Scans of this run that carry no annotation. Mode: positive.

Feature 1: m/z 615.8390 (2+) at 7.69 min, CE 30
229.1547  100%,
615.8394  46%,
493.2896  39%,
1002.5244  29%,
131.0814  28%,
159.0763  27%,
226.1547  25%,
536.8058  24%,
129.1019  16%,
493.7899  16%

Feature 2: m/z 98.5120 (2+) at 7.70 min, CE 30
81.0700  100%,
79.0544  34%,
70.0656  23%,
113.9638  20%,
57.9353  18%,
87.0040  18%,
55.0548  18%,
72.9376  15%,
69.3296  14%,
71.0495  11%

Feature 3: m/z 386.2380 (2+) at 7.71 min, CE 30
89.0596  100%,
103.0388  53%,
133.0856  52%,
87.0441  51%,
59.0497  26%,
73.0287  21%,
177.1120  17%,
360.2075  17%,
369.2492  13%,
131.0700  11%

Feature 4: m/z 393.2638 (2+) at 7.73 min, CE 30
89.0597  100%,
133.0859  41%,
87.0441  32%,
177.1121  18%,
103.0388  12%,
150.0266  10%,
73.0288  9%,
149.0233  9%,
723.4338  8%,
740.4659  8%

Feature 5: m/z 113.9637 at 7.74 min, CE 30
108.9323  100%,
70.1541  94%,
70.1575  90%,
57.5742  83%,
104.1764  83%,
105.1812  81%,
82.5426  80%

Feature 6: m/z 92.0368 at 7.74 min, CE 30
89.0021  100%,
52.0187  58%,
65.0388  32%

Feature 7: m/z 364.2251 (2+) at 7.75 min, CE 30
89.0596  100%,
103.0388  88%,
133.0856  59%,
87.0440  41%,
177.1118  31%,
59.0496  25%,
103.0751  22%,
73.0287  22%,
221.1381  22%,
199.1249  19%

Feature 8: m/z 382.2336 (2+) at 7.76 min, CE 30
182.0808  100%,
89.0595  76%,
87.0440  67%,
133.0856  45%,
164.0703  41%,
101.0597  29%,
68.1509  23%,
97.4251  17%,
613.3412  17%,
177.1119  16%

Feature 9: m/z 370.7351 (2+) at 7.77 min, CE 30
89.0596  100%,
133.0856  56%,
177.1118  27%,
73.0287  18%,
80.0546  14%,
221.1381  13%,
199.1249  13%,
87.0440  12%,
102.0673  11%,
362.2217  10%

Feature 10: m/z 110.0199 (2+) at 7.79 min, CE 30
76.1591  100%,
79.5339  99%,
113.5636  94%,
201.9610  94%,
80.5369  89%,
91.3358  89%,
130.2287  88%,
92.2796  88%,
140.7072  88%,
50.5375  86%

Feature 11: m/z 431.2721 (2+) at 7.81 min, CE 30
87.0441  100%,
89.0597  70%,
133.0857  42%,
177.1119  15%,
413.7544  14%,
131.0700  11%,
73.0288  8%,
250.6555  7%,
80.0547  7%,
414.2583  6%

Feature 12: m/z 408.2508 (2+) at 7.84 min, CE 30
89.0596  100%,
87.0440  67%,
103.0388  59%,
133.0855  56%,
128.1067  42%,
177.1118  19%,
73.0288  15%,
360.2050  15%,
243.1326  12%,
225.1224  12%

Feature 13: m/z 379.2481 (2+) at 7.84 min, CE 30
89.0597  100%,
133.0857  55%,
362.2219  42%,
177.1119  23%,
73.0288  16%,
221.1382  15%,
80.0546  14%,
362.7235  14%,
102.0674  12%,
180.1018  12%

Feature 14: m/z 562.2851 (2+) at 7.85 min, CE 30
650.3899  100%,
85.0285  84%,
103.0388  67%,
117.0545  66%,
89.0597  62%,
145.0495  62%,
97.0283  62%,
590.3690  52%,
115.0389  50%,
133.0856  49%

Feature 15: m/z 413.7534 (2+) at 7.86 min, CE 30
87.0440  100%,
89.0596  67%,
133.0856  35%,
282.1016  13%,
177.1120  13%,
221.1379  11%,
73.0287  10%,
59.0496  9%,
131.0704  8%,
101.0595  7%

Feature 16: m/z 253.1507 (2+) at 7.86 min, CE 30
98.9839  100%,
85.0284  90%,
162.6117  45%,
155.6039  41%,
183.6355  28%,
384.2737  27%,
95.0854  27%,
122.0272  25%,
109.1012  24%,
81.0701  23%

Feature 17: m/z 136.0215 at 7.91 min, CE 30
136.0215  100%,
68.4252  85%,
97.4223  58%,
131.3729  25%,
50.0860  22%

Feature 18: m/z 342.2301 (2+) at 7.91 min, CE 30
193.0491  100%,
89.0595  62%,
237.0752  58%,
133.0857  51%,
68.1349  46%,
177.1119  29%,
199.1250  27%,
73.0288  26%,
221.1383  19%,
97.4264  19%

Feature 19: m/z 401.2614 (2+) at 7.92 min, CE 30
89.0597  100%,
133.0857  54%,
384.2349  35%,
177.1119  21%,
73.0288  18%,
221.1382  14%,
80.0546  13%,
384.7366  13%,
102.0674  11%,
87.0441  10%

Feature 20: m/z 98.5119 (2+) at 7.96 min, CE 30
81.0699  100%,
79.0544  32%,
55.0547  19%,
87.0037  18%,
113.9635  14%,
72.9375  14%,
70.0653  14%,
69.3296  13%,
71.0494  12%,
57.9354  10%

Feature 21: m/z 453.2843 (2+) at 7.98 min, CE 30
87.0440  100%,
89.0596  64%,
133.0856  39%,
177.1116  14%,
435.7659  13%,
228.6444  10%,
131.0701  10%,
73.0287  7%,
221.1378  7%,
68.2100  7%

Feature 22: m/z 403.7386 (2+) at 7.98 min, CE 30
89.0596  100%,
133.0854  40%,
613.3404  27%,
395.2263  20%,
569.3127  19%,
657.3652  18%,
210.1157  17%,
177.1122  16%,
188.1032  16%,
525.2859  14%

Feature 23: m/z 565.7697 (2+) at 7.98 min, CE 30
565.7709  100%,
535.7601  84%,
536.2615  27%,
457.2052  21%,
526.7546  20%,
527.2556  8%,
556.7655  8%,
161.1319  7%,
121.0645  7%,
536.7629  7%

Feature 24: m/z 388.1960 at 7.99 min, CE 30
89.0599  100%,
85.0288  87%,
379.0332  62%,
116.0708  53%,
97.0283  50%,
371.2273  48%,
70.0654  48%,
73.0288  45%,
57.0340  45%,
216.1607  41%

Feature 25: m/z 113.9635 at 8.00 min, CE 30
70.1387  100%,
75.5730  74%,
97.4244  62%,
70.9167  61%,
84.3622  59%,
97.9172  54%

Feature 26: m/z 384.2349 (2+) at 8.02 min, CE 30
89.0597  100%,
133.0857  55%,
177.1120  25%,
73.0288  23%,
87.0441  17%,
102.0674  13%,
80.0546  13%,
103.0388  11%,
199.1255  10%,
155.0988  10%

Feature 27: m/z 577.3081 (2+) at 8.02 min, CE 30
1108.5529  100%,
1109.5577  44%,
1048.5299  38%,
85.0285  24%,
1049.5323  18%,
97.0282  17%,
255.2104  15%,
127.0386  15%,
97.4260  14%,
145.0495  12%

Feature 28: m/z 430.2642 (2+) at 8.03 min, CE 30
89.0596  100%,
133.0856  58%,
103.0387  55%,
87.0440  52%,
73.0286  20%,
177.1117  18%,
404.2326  14%,
88.0755  12%,
221.1379  12%,
80.0546  10%

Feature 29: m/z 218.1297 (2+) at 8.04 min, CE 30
85.0285  100%,
68.1571  95%,
58.9956  67%,
208.0139  63%,
86.9901  58%,
314.2328  48%,
97.4266  48%,
195.1268  44%,
272.1840  42%,
105.0009  34%

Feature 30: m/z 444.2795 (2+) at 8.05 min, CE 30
101.0596  100%,
87.0441  86%,
89.0597  61%,
133.0858  35%,
73.0288  32%,
427.2531  27%,
103.0389  15%,
177.1121  11%,
131.0703  6%,
86.0965  6%

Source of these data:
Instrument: Thermo Scientific Q Exactive Plus
